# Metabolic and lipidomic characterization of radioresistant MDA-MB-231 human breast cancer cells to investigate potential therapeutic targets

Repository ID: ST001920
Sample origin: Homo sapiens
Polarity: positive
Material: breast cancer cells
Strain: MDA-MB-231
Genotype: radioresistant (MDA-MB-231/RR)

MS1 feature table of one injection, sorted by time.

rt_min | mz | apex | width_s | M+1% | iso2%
1.61 | 578.3 | 4.1e4 | 5 | - | -
1.61 | 625.3 | 2.8e4 | 3 | - | -
1.61 | 735.6 | 2.5e4 | 3 | - | -
1.61 | 782.2 | 2.2e4 | 2 | - | -
1.61 | 795.2 | 2.1e4 | 4 | - | -
1.61 | 719.5 | 2.0e4 | 7 | - | -
1.61 | 680.1 | 2.3e4 | 2 | - | -
1.61 | 816.0 | 2.6e4 | 1 | - | -
1.61 | 828.4 | 2.2e4 | 12 | - | -
1.61 | 778.1 | 2.0e4 | 3 | - | -
1.61 | 835.3 | 2.6e4 | 5 | - | -
1.61 | 822.7 | 2.6e4 | 4 | - | -
1.61 | 768.4 | 2.5e4 | 6 | - | -
1.61 | 831.2 | 2.4e4 | 2 | - | -
1.61 | 894.7 | 2.3e4 | 3 | - | -
1.61 | 792.1 | 2.3e4 | 5 | - | -
1.61 | 639.2 | 2.0e4 | 5 | - | -
1.61 | 789.9 | 3.8e4 | 2 | - | -
1.61 | 640.8 | 2.5e4 | 13 | - | -
1.62 | 1037.1 | 2.7e4 | 3 | - | -
1.62 | 623.8 | 2.2e4 | 4 | - | -
1.62 | 772.8 | 2.5e4 | 13 | - | -
1.62 | 748.4 | 2.3e4 | 4 | - | -
1.62 | 685.1 | 2.3e4 | 6 | 68 | -
1.62 | 608.9 | 4.1e4 | 4 | - | -
1.62 | 774.6 | 2.8e4 | 5 | - | -
1.62 | 580.9 | 2.3e4 | 5 | - | -
1.62 | 826.2 | 2.2e4 | 12 | - | -
1.62 | 592.7 | 4.3e4 | 5 | - | -
1.62 | 577.7 | 3.1e4 | 6 | - | -
1.62 | 623.1 | 2.5e4 | 8 | - | -
1.62 | 564.7 | 2.2e4 | 5 | - | -
1.62 | 625.0 | 3.1e4 | 6 | - | -
1.62 | 831.9 | 2.6e4 | 8 | - | -
1.62 | 828.5 | 2.3e4 | 7 | - | -
1.63 | 746.5 | 2.9e4 | 4 | - | -
1.63 | 687.3 | 2.9e4 | 8 | - | -
1.63 | 758.2 | 4.1e4 | 4 | - | -
1.63 | 686.1 | 2.7e4 | 5 | - | -
1.63 | 1169.6 | 2.3e4 | 2 | - | -
1.63 | 1058.1 | 2.2e4 | 2 | - | -
1.63 | 1038.3 | 2.2e4 | 4 | - | -
1.63 | 896.8 | 2.1e4 | 5 | - | -
1.63 | 734.1 | 2.1e4 | 1 | - | -
1.63 | 776.3 | 2.7e4 | 4 | - | -
1.63 | 639.6 | 2.3e4 | 3 | - | -
1.63 | 1070.1 | 2.2e4 | 5 | - | -
1.63 | 601.0 | 2.1e4 | 3 | - | -
1.63 | 639.9 | 2.1e4 | 7 | - | -
1.63 | 832.4 | 3.4e4 | 11 | - | -
1.63 | 833.0 | 3.3e4 | 8 | - | -
1.63 | 1088.0 | 3.1e4 | 1 | - | -
1.63 | 784.0 | 2.4e4 | 2 | - | -
1.63 | 642.3 | 2.4e4 | 1 | 47 | -
1.63 | 642.0 | 2.4e4 | 9 | - | -
1.63 | 692.9 | 2.3e4 | 1 | - | -
1.63 | 537.0 | 2.1e4 | 4 | - | -
1.63 | 746.5 | 3.7e4 | 4 | 48 | -
1.63 | 816.0 | 3.4e4 | 9 | - | -
1.63 | 895.2 | 2.8e4 | 5 | - | -
1.63 | 1039.2 | 2.3e4 | 2 | 64 | -
1.63 | 808.3 | 2.1e4 | 7 | - | -
1.63 | 835.5 | 2.0e4 | 2 | - | -
1.64 | 820.4 | 3.7e4 | 2 | - | -
1.64 | 586.1 | 2.8e4 | 8 | - | -
1.64 | 733.2 | 2.7e4 | 1 | - | -
1.64 | 1033.9 | 2.1e4 | 3 | - | -
1.64 | 776.1 | 2.1e4 | 1 | - | -
1.64 | 1034.0 | 2.0e4 | 5 | - | -
1.64 | 590.4 | 2.0e4 | 2 | - | -
1.64 | 1014.3 | 3.5e4 | 5 | 68 | -
1.64 | 532.1 | 3.3e4 | 1 | - | -
1.64 | 480.7 | 2.9e4 | 5 | - | -
1.64 | 617.0 | 2.6e4 | 6 | - | -
1.64 | 1036.8 | 2.3e4 | 9 | - | -
1.64 | 785.0 | 4.3e4 | 13 | - | -
1.64 | 805.2 | 3.8e4 | 10 | - | -
1.64 | 1042.1 | 3.4e4 | 1 | - | -
1.64 | 782.6 | 3.2e4 | 5 | 57 | -
1.64 | 734.6 | 3.0e4 | 1 | 67 | -
1.64 | 814.4 | 2.7e4 | 3 | - | -
1.64 | 704.4 | 2.6e4 | 8 | - | -
1.64 | 624.4 | 2.3e4 | 5 | - | -
1.64 | 824.1 | 2.3e4 | 5 | - | -
1.64 | 642.9 | 2.2e4 | 5 | - | -
1.64 | 943.6 | 2.2e4 | 3 | - | -
1.64 | 748.3 | 2.1e4 | 6 | - | -
1.64 | 850.5 | 2.1e4 | 4 | - | -
1.64 | 783.1 | 2.1e4 | 4 | - | -
1.64 | 1034.2 | 3.4e4 | 2 | - | -
1.64 | 676.2 | 2.4e4 | 14 | - | -
1.64 | 671.3 | 2.3e4 | 4 | - | -
1.64 | 613.7 | 2.3e4 | 7 | - | -
1.64 | 592.8 | 4.1e4 | 6 | 59 | -
1.64 | 721.3 | 3.7e4 | 9 | - | -
1.64 | 706.5 | 2.9e4 | 7 | - | -
1.64 | 703.4 | 2.7e4 | 10 | - | -
1.64 | 836.0 | 2.3e4 | 15 | - | -
1.64 | 822.1 | 2.3e4 | 8 | - | -
1.64 | 687.0 | 2.1e4 | 1 | 71 | -
1.64 | 718.2 | 2.1e4 | 1 | - | -
1.64 | 780.4 | 2.0e4 | 5 | - | -
1.65 | 576.2 | 3.2e4 | 5 | - | -
1.65 | 806.7 | 2.2e4 | 8 | - | -
1.65 | 798.7 | 2.7e4 | 9 | - | -
1.65 | 565.2 | 2.3e4 | 6 | - | -
1.65 | 613.7 | 2.3e4 | 1 | - | -
1.65 | 484.9 | 2.0e4 | 1 | - | -
1.65 | 832.8 | 3.3e4 | 4 | - | -
1.65 | 627.3 | 2.7e4 | 3 | - | -
1.65 | 797.3 | 2.5e4 | 7 | - | -
1.65 | 1169.3 | 2.5e4 | 5 | - | -
1.65 | 614.0 | 2.3e4 | 4 | - | -
1.65 | 657.0 | 2.0e4 | 4 | - | -
1.65 | 718.5 | 3.2e4 | 3 | - | -
1.65 | 1008.8 | 2.9e4 | 9 | - | -
1.65 | 768.7 | 2.2e4 | 2 | - | -
1.65 | 784.2 | 2.1e4 | 3 | - | -
1.66 | 508.6 | 4.1e4 | 4 | 51 | -
1.66 | 563.4 | 3.6e4 | 1 | - | -
1.66 | 577.9 | 3.1e4 | 3 | - | -
1.66 | 812.3 | 2.8e4 | 6 | 71 | -
1.66 | 808.5 | 2.6e4 | 11 | - | -
1.66 | 835.8 | 2.2e4 | 10 | - | -
1.66 | 537.2 | 2.2e4 | 12 | - | -
1.66 | 522.9 | 2.0e4 | 11 | - | -
1.66 | 564.3 | 3.5e4 | 2 | - | -
1.66 | 1036.4 | 3.3e4 | 5 | 75 | -
1.66 | 627.0 | 2.9e4 | 7 | - | -
1.66 | 584.5 | 2.0e4 | 2 | - | -
1.66 | 784.7 | 3.7e4 | 8 | - | -
1.66 | 790.2 | 3.1e4 | 11 | - | -
1.66 | 798.1 | 3.1e4 | 10 | - | -
1.66 | 625.4 | 3.0e4 | 1 | - | -
1.66 | 615.0 | 2.7e4 | 7 | - | -
1.66 | 733.9 | 2.6e4 | 1 | - | -
1.66 | 792.7 | 2.1e4 | 2 | - | -
1.66 | 508.3 | 2.1e4 | 1 | - | -
1.66 | 532.2 | 4.3e4 | 9 | - | -
1.66 | 608.0 | 3.0e4 | 5 | - | -
1.66 | 790.6 | 2.8e4 | 8 | - | -
1.66 | 752.4 | 2.3e4 | 5 | - | -
1.66 | 609.8 | 4.2e4 | 11 | - | -
1.66 | 758.9 | 4.2e4 | 1 | - | -
1.66 | 598.5 | 2.3e4 | 5 | - | -
1.66 | 575.3 | 2.2e4 | 4 | - | -
1.66 | 833.8 | 2.1e4 | 3 | - | -
1.66 | 827.9 | 2.1e4 | 5 | - | -
1.66 | 629.0 | 2.0e4 | 3 | - | -
1.67 | 704.6 | 2.7e4 | 12 | - | -
1.67 | 590.8 | 2.7e4 | 6 | - | -
1.67 | 808.8 | 2.5e4 | 2 | - | -
1.67 | 685.9 | 2.1e4 | 5 | - | -
1.67 | 799.8 | 3.7e4 | 3 | - | -
1.67 | 817.8 | 3.2e4 | 1 | - | -
1.67 | 774.9 | 3.2e4 | 14 | - | -
1.67 | 768.4 | 2.9e4 | 6 | - | -
1.67 | 986.0 | 2.7e4 | 5 | - | -
1.67 | 763.0 | 2.5e4 | 7 | - | -
1.67 | 824.6 | 2.3e4 | 8 | - | -
1.67 | 606.5 | 2.3e4 | 5 | - | -
1.67 | 805.0 | 3.6e4 | 3 | - | -
1.67 | 775.1 | 3.2e4 | 7 | - | -
1.67 | 1169.6 | 2.5e4 | 2 | - | -
1.67 | 590.5 | 2.1e4 | 5 | - | -
1.67 | 639.7 | 2.1e4 | 2 | - | -
1.67 | 826.5 | 2.0e4 | 6 | - | -
1.67 | 985.3 | 3.0e4 | 5 | 90 | -
1.67 | 782.7 | 2.8e4 | 2 | 79 | -
1.67 | 780.6 | 2.1e4 | 1 | - | -
1.67 | 1041.6 | 2.1e4 | 9 | - | -
1.67 | 848.4 | 2.0e4 | 4 | - | -
1.68 | 576.6 | 3.7e4 | 4 | - | -
1.68 | 815.5 | 3.0e4 | 1 | - | -
1.68 | 532.3 | 3.0e4 | 2 | - | -
1.68 | 1035.1 | 2.6e4 | 10 | - | -
1.68 | 783.6 | 2.3e4 | 3 | - | -
1.68 | 825.9 | 2.1e4 | 3 | - | -
1.68 | 622.3 | 2.0e4 | 6 | - | -
1.68 | 564.4 | 2.6e4 | 2 | - | -
1.68 | 750.4 | 2.1e4 | 10 | - | -
1.68 | 720.6 | 3.4e4 | 1 | - | -
1.68 | 811.4 | 2.3e4 | 7 | - | -
1.68 | 1040.2 | 2.1e4 | 1 | - | -
1.68 | 794.3 | 2.0e4 | 9 | - | -
1.68 | 844.4 | 2.0e4 | 3 | - | -
1.68 | 608.3 | 3.2e4 | 2 | - | -
1.68 | 783.4 | 3.0e4 | 4 | - | -
1.68 | 624.0 | 2.7e4 | 4 | - | -
1.68 | 959.9 | 2.1e4 | 2 | - | -
1.68 | 1026.6 | 2.1e4 | 1 | 98 | -
1.68 | 504.6 | 2.0e4 | 3 | - | -
1.68 | 759.8 | 3.4e4 | 3 | - | -
1.68 | 811.3 | 3.0e4 | 2 | 80 | -
1.68 | 684.0 | 2.8e4 | 13 | - | -
1.68 | 806.3 | 2.3e4 | 11 | - | -
1.68 | 746.7 | 2.2e4 | 1 | - | -
1.68 | 779.4 | 2.2e4 | 2 | - | -
1.69 | 608.6 | 4.4e4 | 5 | - | -
1.69 | 776.2 | 2.8e4 | 9 | - | -
